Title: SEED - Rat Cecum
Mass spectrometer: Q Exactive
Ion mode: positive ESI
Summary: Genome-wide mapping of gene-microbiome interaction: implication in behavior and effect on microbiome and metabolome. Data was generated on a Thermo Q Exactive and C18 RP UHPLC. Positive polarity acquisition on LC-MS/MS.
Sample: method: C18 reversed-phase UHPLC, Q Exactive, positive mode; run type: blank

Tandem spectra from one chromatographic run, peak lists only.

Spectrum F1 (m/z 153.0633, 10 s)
m/z	87.977	88.004	89.002	97.009	101.011	135.055	153.064
Intensity	47	15	14	4	3	4	100

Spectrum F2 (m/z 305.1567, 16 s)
m/z	75.934	87.977	152.965	199.901	216.111	305.156
Intensity	5	36	18	5	4	100

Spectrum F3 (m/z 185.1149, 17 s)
m/z	68.910	120.965	121.967	143.981	185.115
Intensity	5	35	29	10	100

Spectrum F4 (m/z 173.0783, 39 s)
m/z	118.968	173.079
Intensity	4	100

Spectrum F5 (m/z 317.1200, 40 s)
m/z	64.978	80.948	82.945	90.977	205.925	221.920	249.915	317.120
Intensity	48	45	15	100	15	30	34	26

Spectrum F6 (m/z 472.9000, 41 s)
m/z	64.978	80.948	90.977	158.964	200.952	226.952
Intensity	100	6	15	5	72	5

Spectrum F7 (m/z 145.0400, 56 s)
m/z	62.929	84.960	97.008	103.956	121.966	122.019
Intensity	12	4	8	8	63	100

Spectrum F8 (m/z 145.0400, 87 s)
m/z	62.929	84.960	97.008	103.956	121.966	122.019
Intensity	10	11	7	7	57	100

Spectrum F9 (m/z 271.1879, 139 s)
m/z	58.066	86.060	100.076	148.086	254.247	271.188
Intensity	3	3	12	2	54	100

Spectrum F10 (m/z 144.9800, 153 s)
m/z	62.929	103.956	121.966
Intensity	19	13	100

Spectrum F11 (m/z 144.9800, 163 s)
m/z	62.929	103.956	121.966	144.982
Intensity	20	12	100	4

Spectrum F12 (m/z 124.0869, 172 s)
m/z	123.080	123.092	124.040	124.087
Intensity	6	3	11	100

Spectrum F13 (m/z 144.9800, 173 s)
m/z	62.929	103.956	121.966
Intensity	19	12	100

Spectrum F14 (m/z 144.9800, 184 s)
m/z	62.929	103.956	121.966	144.982
Intensity	16	14	100	5

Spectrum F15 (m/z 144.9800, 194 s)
m/z	62.929	103.956	121.966
Intensity	20	12	100

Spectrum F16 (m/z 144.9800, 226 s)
m/z	62.929	103.956	121.966
Intensity	21	15	100

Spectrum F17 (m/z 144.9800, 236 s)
m/z	62.929	103.956	121.966	144.982
Intensity	16	11	100	4

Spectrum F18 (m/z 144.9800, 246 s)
m/z	62.929	103.955	121.966
Intensity	20	13	100

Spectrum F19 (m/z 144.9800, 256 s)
m/z	62.929	103.955	121.966
Intensity	18	14	100

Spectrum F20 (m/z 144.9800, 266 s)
m/z	62.929	103.956	121.966
Intensity	18	12	100

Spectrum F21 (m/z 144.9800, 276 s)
m/z	62.929	103.955	121.966
Intensity	14	12	100

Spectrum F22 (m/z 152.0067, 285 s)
m/z	60.925	88.004	89.002	97.010	100.014	110.072	138.981
Intensity	11	100	15	27	14	16	13

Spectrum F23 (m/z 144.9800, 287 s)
m/z	62.929	103.955	121.966
Intensity	19	12	100

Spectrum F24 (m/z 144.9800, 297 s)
m/z	62.929	103.955	121.966
Intensity	17	12	100

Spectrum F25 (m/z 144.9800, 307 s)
m/z	62.929	103.956	121.966	144.982
Intensity	19	13	100	4

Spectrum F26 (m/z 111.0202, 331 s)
m/z	69.045	70.065
Intensity	60	100

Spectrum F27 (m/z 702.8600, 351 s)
m/z	90.977	158.964	226.952	362.926
Intensity	59	70	100	11

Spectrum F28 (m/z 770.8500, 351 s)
m/z	90.977	158.964	226.951	294.937	362.927
Intensity	48	62	100	4	7

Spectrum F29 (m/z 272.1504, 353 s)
m/z	84.045	90.976	107.060	122.097	124.087	148.087	149.071	189.113	190.098	213.113	218.869	230.141	231.124	254.139	272.148
Intensity	9	11	6	6	25	48	6	18	6	23	8	34	11	12	100

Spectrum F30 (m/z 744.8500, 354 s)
m/z	59.087	64.978	90.977	91.909	166.110	200.952	243.118	336.927	649.508
Intensity	4	63	7	5	4	100	4	30	5

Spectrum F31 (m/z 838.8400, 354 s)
m/z	62.085	63.034	90.977	118.046	158.965	162.207	226.952	280.069	337.226	337.267	362.929	430.914
Intensity	5	4	40	5	60	6	100	7	7	6	9	10

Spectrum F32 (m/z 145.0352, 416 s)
m/z	84.960	97.008	121.966	122.019
Intensity	11	7	18	100

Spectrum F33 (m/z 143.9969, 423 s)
m/z	84.960	97.008	102.970	120.024	120.981	121.966	122.019
Intensity	100	8	15	13	4	11	55

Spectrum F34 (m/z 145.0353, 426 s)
m/z	84.960	97.008	121.966	122.019
Intensity	11	9	17	100

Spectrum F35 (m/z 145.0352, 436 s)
m/z	84.960	97.008	121.966	122.019
Intensity	13	7	19	100

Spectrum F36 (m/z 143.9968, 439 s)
m/z	84.960	97.008	102.970	120.023	120.980	121.966	122.019
Intensity	100	9	19	17	6	13	64

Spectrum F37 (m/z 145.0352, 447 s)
m/z	62.929	84.960	97.008	121.966	122.019
Intensity	5	10	6	21	100

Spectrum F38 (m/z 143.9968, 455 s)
m/z	84.960	97.008	102.970	120.024	120.981	121.966	122.019
Intensity	100	7	20	16	6	15	55

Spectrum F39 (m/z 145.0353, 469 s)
m/z	84.960	97.008	121.966	122.019
Intensity	12	7	19	100

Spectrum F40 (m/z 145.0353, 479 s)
m/z	84.960	97.008	121.966	122.019
Intensity	11	7	19	100

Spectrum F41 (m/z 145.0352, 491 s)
m/z	84.960	97.008	121.966	122.019
Intensity	15	6	22	100

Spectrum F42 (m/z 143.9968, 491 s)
m/z	84.960	97.008	102.970	120.023	120.981	121.966	122.019
Intensity	100	10	19	21	6	14	63

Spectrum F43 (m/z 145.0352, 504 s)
m/z	84.960	97.008	121.966	122.019
Intensity	13	8	20	100

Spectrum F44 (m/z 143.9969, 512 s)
m/z	84.960	97.007	102.970	120.024	120.981	121.966	122.019
Intensity	100	8	19	22	5	19	70

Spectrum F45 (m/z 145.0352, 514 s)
m/z	84.960	97.007	121.966	122.019
Intensity	12	7	20	100

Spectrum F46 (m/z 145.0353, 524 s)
m/z	84.960	97.007	121.966	122.019
Intensity	13	6	18	100

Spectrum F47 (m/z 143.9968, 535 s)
m/z	84.960	97.008	102.970	120.023	120.981	121.966	122.019
Intensity	100	9	16	25	6	16	62

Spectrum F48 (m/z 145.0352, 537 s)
m/z	84.960	97.008	121.966	122.019
Intensity	11	8	17	100

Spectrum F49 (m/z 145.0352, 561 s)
m/z	84.960	97.008	121.966	122.019
Intensity	13	10	17	100

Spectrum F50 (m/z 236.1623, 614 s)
m/z	88.922	90.977	236.162
Intensity	3	14	100

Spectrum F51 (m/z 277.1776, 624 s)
m/z	59.047	67.981	90.977	105.923	107.078	158.827	277.178
Intensity	5	7	25	6	7	6	100
